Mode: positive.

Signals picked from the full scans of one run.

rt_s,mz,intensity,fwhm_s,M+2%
925,573.516,2.2e1,5,-
925,500.517,2.1e1,4,-
925,639.656,2.0e1,12,-
925,101.966,1.4e1,10,-
925,542.475,1.2e1,5,-
926,604.573,4.7e1,14,-
926,496.477,3.8e1,4,-
926,114.015,2.7e1,5,-
926,482.469,2.3e1,4,-
926,643.591,1.8e1,3,-
926,505.453,1.0e1,5,-
926,452.418,9.5e0,5,-
926,622.621,5.4e1,26,-
926,618.599,4.9e1,6,-
926,223.992,3.3e1,3,-
926,124.965,1.4e1,4,-
926,451.789,1.2e1,4,-
926,137.966,1.1e1,7,-
926,486.492,1.1e1,4,-
927,634.615,4.5e1,3,-
927,568.581,4.3e1,5,-
927,567.554,2.9e1,4,-
927,453.782,2.6e1,3,-
927,702.690,2.2e1,9,-
927,156.991,2.1e1,5,-
927,528.545,2.0e1,4,-
927,665.671,1.7e1,7,-
927,468.456,1.7e1,5,-
927,648.639,4.4e1,12,-
927,574.523,3.8e1,5,-
927,413.267,2.7e1,8,-
927,504.457,1.4e1,3,-
927,545.478,1.2e1,3,-
927,687.662,1.0e1,4,-
928,632.611,4.9e1,16,-
928,554.565,4.4e1,3,-
928,540.554,4.3e1,4,-
928,577.544,3.2e1,7,-
928,595.589,2.9e1,7,-
928,512.521,3.3e1,8,-
928,658.636,3.3e1,5,-
928,635.619,2.9e1,4,-
928,496.488,2.6e1,6,-
928,525.519,2.5e1,10,-
928,591.564,2.4e1,3,-
928,158.969,2.2e1,4,-
928,631.598,2.1e1,7,-
928,521.483,1.7e1,3,-
928,256.918,1.7e1,5,-
929,686.652,3.0e1,7,-
929,672.623,2.9e1,4,-
929,651.650,2.1e1,9,-
929,716.702,2.1e1,5,-
929,720.733,1.4e1,3,-
930,594.589,5.3e1,13,-
930,520.488,3.5e1,6,-
930,658.620,3.1e1,14,-
930,551.530,3.0e1,4,-
930,688.660,2.4e1,6,-
930,590.559,5.6e1,6,-
930,553.544,3.3e1,19,-
930,628.572,3.0e1,7,-
930,563.536,2.8e1,16,-
930,927.251,1.9e1,13,-
930,715.188,1.7e1,15,-
930,587.535,1.6e1,6,-
930,100.962,1.6e1,6,-
930,533.494,1.5e1,5,-
930,478.432,1.5e1,6,-
930,183.961,1.0e1,4,-
931,664.657,3.9e1,5,-
931,453.778,2.5e1,3,-
931,694.712,1.9e1,7,-
931,541.207,1.3e1,5,-
931,399.317,1.2e1,6,-
931,740.721,1.1e1,4,-
931,624.634,4.2e1,14,-
931,549.510,2.8e1,5,-
931,518.466,2.6e1,8,-
931,670.621,2.2e1,6,-
931,647.632,2.2e1,5,-
931,615.564,2.0e1,5,-
931,547.506,1.8e1,4,-
931,691.672,1.5e1,5,-
931,207.018,1.3e1,5,-
931,529.443,1.0e1,4,-
932,644.599,3.1e1,5,-
932,146.983,2.5e1,9,-
932,555.564,2.2e1,12,-
932,301.137,1.5e1,3,-
932,113.517,1.1e1,6,-
932,145.957,5.3e1,15,-
932,624.644,4.3e1,8,-
932,512.512,4.0e1,4,-
932,678.683,3.4e1,11,-
932,631.584,2.5e1,5,-
932,500.508,1.7e1,4,-
932,497.483,1.6e1,9,-
932,732.711,1.5e1,3,-
932,182.187,1.4e1,7,-
933,507.265,5.6e1,5,-
933,593.569,3.4e1,5,-
933,532.488,2.5e1,4,-
933,597.613,2.4e1,9,-
933,468.448,1.9e1,8,-
933,584.497,1.8e1,8,-
933,112.084,1.2e1,7,-
933,542.552,2.6e1,3,-
933,575.518,2.1e1,3,-
933,110.018,1.7e1,14,-
933,687.654,1.4e1,5,-
934,632.600,4.8e1,7,-
934,588.547,4.7e1,16,-
934,510.497,3.5e1,5,-
934,427.297,3.2e1,7,-
934,286.901,2.3e1,3,-
934,718.707,1.6e1,5,-
934,570.500,1.5e1,4,-
934,113.963,1.4e1,5,-
934,544.479,1.3e1,4,-
934,102.127,1.2e1,3,-
934,455.286,1.2e1,7,-
934,667.705,1.1e1,4,-
934,567.562,3.9e1,7,-
934,656.597,2.9e1,4,-
934,541.543,2.7e1,7,-
934,716.684,2.0e1,9,-
934,114.017,1.9e1,3,-
934,707.714,1.3e1,4,-
934,428.306,1.2e1,5,-
934,306.878,9.1e0,6,-
935,508.481,4.8e1,17,-
935,635.626,4.0e1,7,-
935,539.531,3.5e1,13,-
935,674.653,3.5e1,5,-
935,537.524,2.8e1,7,-
935,614.551,2.7e1,5,-
935,569.585,2.4e1,8,-
935,663.648,2.2e1,7,-
935,495.460,1.3e1,5,-
935,660.637,4.5e1,11,-
935,577.549,3.4e1,12,-
935,600.551,3.2e1,13,-
935,619.590,2.8e1,17,-
935,506.469,2.8e1,6,-
935,138.982,2.0e1,7,-
936,622.628,5.6e1,9,-
936,632.612,4.7e1,7,-
936,338.343,4.2e1,6,-
936,581.576,3.1e1,5,-
936,611.633,2.1e1,4,-
936,689.682,1.7e1,5,-
936,229.141,1.7e1,9,-
936,698.645,1.6e1,4,-
936,478.437,1.3e1,6,-
936,470.476,1.3e1,4,-
936,540.546,5.0e1,10,-
936,616.581,4.2e1,19,-
936,581.586,4.0e1,6,-
936,702.694,2.2e1,3,-
936,587.521,2.0e1,7,-
936,641.588,1.9e1,4,-
937,607.585,3.8e1,5,-
937,642.586,3.0e1,3,-
937,558.499,2.9e1,4,-
937,561.515,2.4e1,7,-
937,677.662,1.9e1,9,-
937,441.297,1.6e1,4,-
937,158.966,1.6e1,6,-
937,705.695,1.4e1,3,-
937,486.489,1.1e1,5,-
937,630.595,4.2e1,16,-
937,549.510,3.2e1,8,-
937,556.573,2.2e1,7,-
937,598.626,2.2e1,4,-
937,601.543,1.8e1,8,-
937,286.908,1.5e1,7,-
937,167.985,1.2e1,5,-
938,610.622,5.7e1,14,-
938,618.590,5.4e1,10,-
938,496.484,3.3e1,9,-
938,672.634,3.1e1,14,-
938,666.679,3.0e1,11,-
938,541.555,2.2e1,4,-
938,492.452,1.9e1,6,-
938,533.484,1.8e1,6,-
938,715.188,1.8e1,7,-
938,732.723,1.1e1,6,-
938,708.745,1.0e1,4,-
938,650.652,5.0e1,26,-
938,534.500,4.5e1,12,-
938,567.570,3.9e1,7,-
938,413.269,2.8e1,6,-
938,645.613,2.6e1,15,-
938,142.993,2.6e1,4,-
938,544.466,2.2e1,6,-
938,661.440,2.0e1,4,-
938,185.989,1.7e1,4,-
938,710.664,1.4e1,3,-
938,504.456,1.3e1,4,-
